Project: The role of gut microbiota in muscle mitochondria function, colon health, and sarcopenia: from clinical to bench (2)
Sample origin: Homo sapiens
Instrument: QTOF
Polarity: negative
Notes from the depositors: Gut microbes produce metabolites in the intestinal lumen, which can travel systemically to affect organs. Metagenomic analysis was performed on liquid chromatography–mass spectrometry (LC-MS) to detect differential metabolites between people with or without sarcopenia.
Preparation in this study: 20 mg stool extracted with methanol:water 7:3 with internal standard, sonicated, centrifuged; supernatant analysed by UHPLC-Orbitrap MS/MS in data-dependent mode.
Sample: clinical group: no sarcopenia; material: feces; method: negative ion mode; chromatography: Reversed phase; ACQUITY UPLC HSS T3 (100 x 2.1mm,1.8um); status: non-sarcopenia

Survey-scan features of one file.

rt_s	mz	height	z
499	137.892	7.7e2	-
499	534.191	5.6e2	-
499	650.865	3.9e2	-
499	400.233	3.0e2	-
500	132.900	9.8e2	-
500	871.608	7.3e2	1
500	138.890	3.6e2	-
500	284.931	2.8e2	-
500	779.543	3.9e2	-
500	523.318	3.2e2	-
500	496.295	2.5e2	-
501	171.139	1.2e3	-
501	895.660	9.0e2	-
501	534.266	6.6e2	-
501	535.265	6.1e2	-
501	535.307	5.1e2	-
501	117.020	2.7e2	-
501	435.329	1.0e3	-
501	896.664	9.2e2	1
501	534.303	7.2e2	-
501	498.326	5.3e2	-
501	351.230	4.6e2	-
501	599.173	4.3e2	-
501	597.176	4.0e2	-
501	495.301	3.8e2	-
502	378.248	6.4e2	-
502	329.175	3.9e2	-
502	392.170	3.7e2	-
503	494.294	6.8e2	-
503	518.338	6.4e2	1
503	576.253	4.5e2	-
504	557.440	4.7e2	-
504	495.367	6.3e2	-
504	192.958	4.9e2	-
504	471.322	3.0e2	-
505	241.181	7.9e2	-
505	241.793	6.4e2	-
506	255.821	8.5e2	-
506	482.293	6.8e2	-
506	170.888	6.2e2	-
506	247.893	3.0e2	-
506	219.845	7.3e2	-
506	244.199	4.9e2	-
506	172.884	4.3e2	-
506	145.865	3.6e2	-
506	143.869	3.4e2	-
506	119.947	2.6e2	-
507	270.973	3.3e2	-
507	770.861	2.5e2	-
508	221.842	3.9e2	-
509	522.191	3.7e2	-
509	204.971	3.1e2	-
509	449.326	8.8e2	-
509	218.876	7.0e2	-
509	243.790	4.2e2	-
510	512.320	3.0e2	-
510	101.925	2.9e2	-
511	225.926	1.1e3	-
511	415.280	9.3e2	-
511	455.315	5.1e2	-
512	211.000	4.7e2	-
512	198.907	4.5e2	-
513	201.905	4.3e2	-
514	333.205	4.2e2	-
514	136.867	3.2e2	-
515	160.936	4.6e2	-
515	216.854	4.0e2	-
515	197.906	1.2e3	-
516	257.819	6.6e2	-
516	143.991	4.0e2	-
516	101.925	3.3e2	-
517	141.017	1.1e3	-
517	216.880	9.8e2	-
517	195.933	5.6e2	-
517	199.902	4.9e2	-
517	567.296	4.0e2	-
518	415.280	9.0e2	-
518	185.117	3.3e2	-
518	244.199	3.2e2	-
519	201.025	6.3e2	-
519	511.363	5.8e2	-
519	487.318	5.1e2	-
519	500.912	3.2e2	-
520	60.988	3.3e2	-
520	212.910	2.9e2	-
521	927.542	1.2e3	1
521	515.273	4.7e2	-
521	770.861	3.3e2	-
522	534.280	7.0e2	-
522	510.235	6.2e2	-
522	550.244	5.9e2	-
522	538.257	4.6e2	-
522	196.038	3.0e2	-
523	983.989	3.3e2	-
524	143.991	2.5e2	-
525	293.211	4.5e2	-
525	197.190	4.1e2	-
525	195.932	3.9e2	-
526	530.299	4.0e2	-
526	557.319	6.7e2	-
